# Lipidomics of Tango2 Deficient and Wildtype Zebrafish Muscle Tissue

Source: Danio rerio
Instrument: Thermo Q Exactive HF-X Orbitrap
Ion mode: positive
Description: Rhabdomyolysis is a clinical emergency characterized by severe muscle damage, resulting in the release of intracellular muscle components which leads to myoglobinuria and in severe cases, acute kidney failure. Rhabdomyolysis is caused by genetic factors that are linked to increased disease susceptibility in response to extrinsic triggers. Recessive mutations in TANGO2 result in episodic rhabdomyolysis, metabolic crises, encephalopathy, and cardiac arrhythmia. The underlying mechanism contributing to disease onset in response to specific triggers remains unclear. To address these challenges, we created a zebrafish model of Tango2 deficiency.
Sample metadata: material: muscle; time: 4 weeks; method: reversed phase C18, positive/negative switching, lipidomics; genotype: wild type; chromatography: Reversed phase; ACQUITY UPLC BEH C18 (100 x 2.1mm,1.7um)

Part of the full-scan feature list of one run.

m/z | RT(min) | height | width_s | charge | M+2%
522.3557 | 10.67 | 3.8e6 | 9 | - | -
1596.1963 | 10.69 | 5.3e7 | 11 | 1 | -
1578.1504 | 10.69 | 3.1e7 | 11 | 1 | -
218.8578 | 10.69 | 1.8e7 | 11 | - | -
496.3402 | 10.69 | 1.1e7 | 11 | - | -
504.3452 | 10.69 | 3.6e6 | 8 | - | -
1452.1380 | 10.71 | 1.3e7 | 6 | 1 | -
226.1202 | 10.71 | 4.7e6 | 13 | - | -
1478.1550 | 10.74 | 5.5e7 | 6 | 1 | 52
766.5942 | 10.74 | 9.5e6 | 10 | - | -
757.6214 | 10.74 | 4.4e6 | 25 | - | -
264.2687 | 10.76 | 4.6e7 | 6 | 1 | -
1530.1886 | 10.76 | 3.9e7 | 6 | 1 | 56
1510.1185 | 10.76 | 2.8e7 | 5 | 1 | 44
218.8537 | 10.76 | 1.7e7 | 14 | - | -
538.5196 | 10.76 | 1.2e7 | 6 | - | -
1540.1332 | 10.76 | 1.1e7 | 11 | - | -
938.6632 | 10.76 | 5.5e6 | 6 | - | -
679.5673 | 10.76 | 4.9e6 | 14 | - | -
700.5289 | 10.76 | 4.5e6 | 9 | - | -
706.5741 | 10.78 | 4.5e7 | 6 | 1 | -
783.6416 | 10.78 | 4.1e7 | 6 | 1 | -
1492.1830 | 10.78 | 2.9e7 | 5 | 1 | -
1491.1892 | 10.78 | 1.9e7 | 5 | - | -
738.5446 | 10.78 | 1.8e7 | 6 | 1 | -
1467.1598 | 10.78 | 1.3e7 | 5 | - | -
502.4983 | 10.78 | 1.1e7 | 6 | - | -
798.5394 | 10.78 | 1.0e7 | 9 | - | -
765.5636 | 10.78 | 1.0e7 | 6 | - | -
337.2737 | 10.78 | 9.5e6 | 10 | - | -
818.6061 | 10.80 | 5.9e7 | 6 | 1 | -
784.5852 | 10.80 | 5.3e7 | 20 | - | -
772.5846 | 10.80 | 5.1e7 | 17 | - | -
758.5695 | 10.80 | 4.9e7 | 40 | - | -
639.5353 | 10.80 | 4.5e7 | 6 | 1 | -
782.6073 | 10.80 | 3.9e7 | 5 | - | -
758.6071 | 10.80 | 3.4e7 | 7 | 1 | -
609.5265 | 10.80 | 2.6e7 | 6 | 1 | -
1537.1358 | 10.80 | 2.2e7 | 6 | 1 | -
874.6312 | 10.80 | 1.5e7 | 6 | 1 | -
747.5720 | 10.80 | 1.5e7 | 21 | - | -
1562.1469 | 10.80 | 1.4e7 | 4 | - | -
860.6183 | 10.80 | 1.4e7 | 25 | 1 | -
1517.2113 | 10.80 | 1.3e7 | 5 | - | -
387.2898 | 10.80 | 1.3e7 | 5 | - | -
1604.2001 | 10.80 | 6.2e6 | 5 | - | -
730.5747 | 10.80 | 5.7e6 | 6 | - | -
364.2612 | 10.80 | 5.4e6 | 6 | - | -
333.2786 | 10.80 | 3.0e6 | 6 | - | -
850.5748 | 10.80 | 2.9e6 | 5 | - | -
671.5609 | 10.82 | 5.0e7 | 6 | 1 | 9
842.6277 | 10.82 | 4.8e7 | 6 | 1 | 17
663.4544 | 10.82 | 3.7e7 | 36 | 1 | -
732.5893 | 10.82 | 3.3e7 | 9 | - | -
573.4884 | 10.82 | 3.2e7 | 6 | 1 | -
591.4987 | 10.82 | 3.2e7 | 6 | 1 | -
608.5257 | 10.82 | 3.1e7 | 6 | - | -
1634.2139 | 10.82 | 2.8e7 | 5 | 1 | -
733.5932 | 10.82 | 2.6e7 | 7 | - | -
1567.1500 | 10.82 | 1.5e7 | 6 | - | -
1624.2272 | 10.82 | 1.5e7 | 20 | 1 | 41
806.6078 | 10.82 | 1.2e7 | 17 | 1 | -
261.2213 | 10.82 | 7.4e6 | 6 | - | -
1592.1674 | 10.82 | 5.9e6 | 9 | 1 | -
753.6094 | 10.82 | 4.6e6 | 19 | - | -
703.5751 | 10.82 | 4.3e6 | 19 | - | -
1630.2264 | 10.82 | 3.0e6 | 7 | - | -
634.5411 | 10.84 | 6.4e7 | 8 | 1 | 16
335.2581 | 10.84 | 6.3e7 | 6 | 1 | -
824.6162 | 10.84 | 5.5e7 | 11 | 1 | -
599.5040 | 10.84 | 5.5e7 | 6 | 1 | 13
339.2894 | 10.84 | 4.3e7 | 14 | 1 | -
824.5574 | 10.84 | 1.8e7 | 6 | 1 | 21
1620.1982 | 10.84 | 1.6e7 | 9 | 1 | -
1628.2230 | 10.84 | 5.6e6 | 6 | - | -
1554.1498 | 10.86 | 5.6e7 | 6 | 1 | 51
964.6794 | 10.86 | 4.1e7 | 6 | 1 | 21
846.6388 | 10.86 | 2.6e7 | 7 | 1 | -
1504.1322 | 10.86 | 1.9e7 | 6 | 1 | -
218.8582 | 10.86 | 1.2e7 | 12 | - | -
1564.1348 | 10.86 | 9.7e6 | 11 | - | -
615.5355 | 10.86 | 8.7e6 | 11 | - | -
1606.2189 | 10.88 | 4.6e7 | 5 | 1 | 51
1529.1347 | 10.88 | 1.4e7 | 8 | 1 | -
551.5039 | 10.88 | 1.1e7 | 6 | 1 | -
692.5218 | 10.88 | 1.1e7 | 8 | - | -
341.3053 | 10.88 | 1.0e7 | 8 | - | -
1479.1226 | 10.88 | 7.6e6 | 6 | - | -
1482.1564 | 10.88 | 7.3e6 | 15 | - | -
606.5528 | 10.88 | 6.5e6 | 9 | - | -
1502.1161 | 10.88 | 4.6e6 | 6 | 1 | -
815.6338 | 10.90 | 5.9e7 | 9 | 1 | -
1496.1690 | 10.90 | 5.7e7 | 6 | 1 | 51
1568.2018 | 10.90 | 4.7e7 | 6 | 1 | -
1512.0996 | 10.90 | 4.7e7 | 5 | 1 | 48
1516.1337 | 10.90 | 3.1e7 | 6 | 1 | -
1462.0875 | 10.90 | 1.5e7 | 6 | 1 | 40
790.5375 | 10.90 | 1.4e7 | 8 | 1 | -
1436.0717 | 10.90 | 1.4e7 | 6 | 1 | -
1466.1202 | 10.90 | 1.3e7 | 5 | 1 | 46
1482.1511 | 10.90 | 1.1e7 | 18 | - | -
726.5429 | 10.90 | 9.5e6 | 18 | 1 | -
611.5394 | 10.90 | 5.4e6 | 19 | - | -
330.2792 | 10.90 | 4.9e6 | 6 | - | -
1642.2402 | 10.90 | 4.7e6 | 5 | - | -
806.5117 | 10.90 | 3.5e6 | 6 | - | -
1508.1669 | 10.92 | 6.2e7 | 18 | 1 | 47
1542.1510 | 10.92 | 5.2e7 | 6 | 1 | -
1492.1338 | 10.92 | 3.0e7 | 5 | 1 | -
1580.1962 | 10.92 | 1.9e7 | 5 | 1 | -
1571.2117 | 10.92 | 1.8e7 | 8 | - | -
1640.2391 | 10.92 | 8.3e6 | 5 | - | -
308.2947 | 10.92 | 5.1e6 | 9 | - | -
740.5201 | 10.92 | 4.9e6 | 8 | - | -
1478.1223 | 10.92 | 4.8e6 | 8 | - | -
1635.2432 | 10.92 | 3.9e6 | 5 | - | -
310.3105 | 10.92 | 3.3e6 | 6 | - | -
1498.4136 | 10.92 | 2.9e6 | 8 | - | -
658.5408 | 10.94 | 4.9e7 | 7 | 1 | -
313.2738 | 10.94 | 4.9e7 | 14 | 1 | -
641.5148 | 10.94 | 4.3e7 | 7 | 1 | -
684.5568 | 10.94 | 3.3e7 | 7 | 1 | 13
1584.1955 | 10.94 | 3.2e7 | 9 | 1 | -
667.5305 | 10.94 | 2.7e7 | 7 | 1 | 15
1636.2295 | 10.94 | 2.0e7 | 7 | 1 | 59
848.6559 | 10.94 | 1.4e7 | 7 | 1 | -
1656.2292 | 10.94 | 1.3e7 | 5 | 1 | 59
282.2791 | 10.94 | 1.2e7 | 18 | - | -
311.2370 | 10.94 | 1.1e7 | 7 | - | -
623.5028 | 10.94 | 8.8e6 | 7 | 1 | -
780.6114 | 10.94 | 7.8e6 | 6 | 1 | -
1632.2292 | 10.94 | 6.9e6 | 11 | 1 | -
649.5188 | 10.94 | 6.1e6 | 7 | - | -
1616.2225 | 10.94 | 6.0e6 | 7 | - | -
510.3560 | 10.94 | 5.9e6 | 15 | - | -
779.6137 | 10.94 | 3.8e6 | 10 | - | -
293.2262 | 10.94 | 3.5e6 | 6 | - | -
803.6339 | 10.96 | 2.6e7 | 9 | 1 | -
1764.2909 | 10.96 | 2.3e7 | 6 | 1 | 66
1622.2120 | 10.96 | 1.9e7 | 16 | 1 | -
858.5979 | 10.96 | 1.7e7 | 6 | - | -
795.6422 | 10.96 | 9.5e6 | 6 | - | -
663.4961 | 10.96 | 4.8e6 | 6 | - | -
551.3285 | 10.96 | 4.4e6 | 18 | - | -
1586.2117 | 10.99 | 5.1e7 | 11 | 1 | 48
558.5248 | 10.99 | 4.2e7 | 5 | 1 | -
537.5354 | 10.99 | 2.0e7 | 11 | 1 | -
1672.2286 | 10.99 | 1.9e7 | 6 | 1 | 71
1648.2278 | 10.99 | 1.6e7 | 6 | 1 | 62
1544.0972 | 10.99 | 1.5e7 | 6 | 1 | -
956.6727 | 10.99 | 6.6e6 | 6 | - | -
1750.2763 | 10.99 | 6.2e6 | 5 | - | -
576.5361 | 10.99 | 5.9e6 | 5 | - | -
561.4872 | 10.99 | 5.3e6 | 10 | - | -
284.2951 | 10.99 | 4.9e6 | 6 | - | -
1738.2736 | 10.99 | 4.8e6 | 6 | 1 | -
540.5145 | 10.99 | 4.1e6 | 5 | - | -
661.5581 | 10.99 | 4.0e6 | 10 | - | -
385.2739 | 11.01 | 4.8e7 | 9 | 1 | -
798.5420 | 11.01 | 2.3e7 | 8 | 1 | -
294.3157 | 11.01 | 2.2e7 | 6 | - | -
534.5247 | 11.01 | 2.2e7 | 7 | 1 | -
802.5764 | 11.01 | 1.6e7 | 7 | 1 | -
508.2826 | 11.01 | 1.0e7 | 6 | - | -
218.8535 | 11.01 | 1.0e7 | 14 | - | -
1568.1002 | 11.01 | 9.8e6 | 5 | 1 | 58
790.6337 | 11.01 | 8.8e6 | 5 | - | -
278.2843 | 11.01 | 6.2e6 | 6 | - | -
644.5320 | 11.01 | 5.4e6 | 9 | - | -
250.2531 | 11.01 | 4.5e6 | 6 | - | -
307.2997 | 11.01 | 4.3e6 | 6 | - | -
740.6028 | 11.01 | 4.1e6 | 6 | - | -
665.5512 | 11.03 | 5.2e7 | 8 | 1 | 11
769.6231 | 11.03 | 4.2e7 | 6 | - | -
392.2925 | 11.03 | 4.2e7 | 8 | 1 | -
797.6578 | 11.03 | 2.5e7 | 6 | 1 | -
1582.1156 | 11.03 | 1.8e7 | 5 | 1 | -
1526.1471 | 11.03 | 1.6e7 | 8 | - | -
1540.1166 | 11.03 | 1.3e7 | 13 | 1 | -
540.5354 | 11.03 | 1.2e7 | 6 | 1 | -
522.5250 | 11.03 | 1.2e7 | 6 | 1 | -
1538.1289 | 11.03 | 1.2e7 | 14 | - | -
795.6089 | 11.03 | 1.1e7 | 9 | - | -
752.5988 | 11.03 | 6.9e6 | 6 | - | -
688.5273 | 11.03 | 5.0e6 | 11 | - | -
354.2791 | 11.03 | 4.6e6 | 9 | - | -
466.3295 | 11.03 | 3.6e6 | 5 | - | -
764.5602 | 11.05 | 4.9e7 | 9 | 1 | -
1496.1747 | 11.05 | 3.9e7 | 6 | 1 | 39
821.6577 | 11.05 | 3.5e7 | 5 | - | -
1488.1007 | 11.05 | 2.4e7 | 5 | 1 | 44
1483.1559 | 11.05 | 1.1e7 | 6 | - | -
623.5429 | 11.05 | 7.8e6 | 15 | - | -
587.5034 | 11.05 | 7.8e6 | 18 | 1 | -
1639.2410 | 11.05 | 6.5e6 | 18 | - | -
306.2792 | 11.05 | 4.2e6 | 5 | - | -
389.3051 | 11.05 | 4.0e6 | 5 | - | -
740.5557 | 11.05 | 2.8e6 | 14 | - | -
752.5597 | 11.07 | 4.5e7 | 7 | - | -
718.5746 | 11.07 | 4.2e7 | 7 | 1 | -
